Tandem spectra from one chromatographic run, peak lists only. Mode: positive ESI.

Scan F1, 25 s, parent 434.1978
              mz    rel. int. (%)
          84.080               18
         127.086               27
         159.056               24
         169.095               88
         170.098               19
         198.159               18
         201.070              100
         235.054               22
         257.197               22
         272.142               18
         304.113               21
         306.125               23
         323.156               56
         347.153               19
         374.165               25
         392.182               41
         416.178               30
         417.165               21

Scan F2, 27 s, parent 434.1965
              mz    rel. int. (%)
         107.993               11
         112.112               10
         127.085               31
         151.082               11
         169.095              100
         183.110               10
         201.067               32
         224.101               10
         235.057               14
         257.197               16
         272.141               18
         290.167               12
         304.109               21
         306.131               21
         323.154               31
         392.185               25
         416.180               10
         417.160               12

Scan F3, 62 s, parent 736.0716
              mz    rel. int. (%)
         376.514                4
         622.030               10
         644.009              100
         645.011               18

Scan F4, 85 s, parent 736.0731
              mz    rel. int. (%)
         115.036               16
         622.029                8
         644.009              100
         645.018               15
         646.016                6

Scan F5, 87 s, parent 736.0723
              mz    rel. int. (%)
         115.035               19
         622.037                6
         644.010              100
         645.012               16

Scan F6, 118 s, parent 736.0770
              mz    rel. int. (%)
         115.035                8
         622.024                8
         644.012              100
         645.014               22
         713.966                4

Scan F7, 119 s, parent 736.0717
              mz    rel. int. (%)
         115.035               15
         622.039                8
         644.008              100
         645.013               10
         646.028                4

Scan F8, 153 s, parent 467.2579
              mz    rel. int. (%)
          84.080               36
         128.104               22
         191.116               39
         252.169               41
         296.158               43
         318.218               69
         320.199               20
         336.234               20
         362.204               99
         372.883               19
         380.221               36
         381.254               31
         423.268               39
         424.260               20
         425.237              100
         426.234               23

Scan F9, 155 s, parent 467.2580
              mz    rel. int. (%)
          84.044               24
         191.115               24
         201.125               35
         296.156               34
         362.210              100
         363.211               47
         423.263               41
         425.241               58

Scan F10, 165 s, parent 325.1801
              mz    rel. int. (%)
         101.059               12
         120.082               13
         124.064               17
         125.070               23
         126.053               10
         207.111               69
         208.114               17
         224.940               12
         225.121              100
         226.128               17
         262.925               15
         307.161               27

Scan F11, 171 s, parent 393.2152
              mz    rel. int. (%)
         297.490               10
         308.496                6
         325.910                6
         393.209              100

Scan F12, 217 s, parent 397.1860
              mz    rel. int. (%)
         115.959                5
         137.080                4
         148.075                8
         162.091                3
         163.096                4
         164.103                4
         176.104               11
         192.134               17
         193.142                5
         204.102                4
         216.136                9
         217.135                4
         234.147              100
         235.150               16
         236.153                5
         275.137                3

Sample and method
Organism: Mus musculus
Mass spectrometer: maXis
Preparation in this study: Samples extracted in 1:1 methanol/water with sulfamethazine, homogenized, dried and resuspended with sulfadimethoxine; C18 reversed-phase UHPLC-MS/MS on a Q-Exactive.
Sample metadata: genotype: TH-Cre; time: day 5 of C21; material: feces; treatment: control virus (no DREADD) with C21
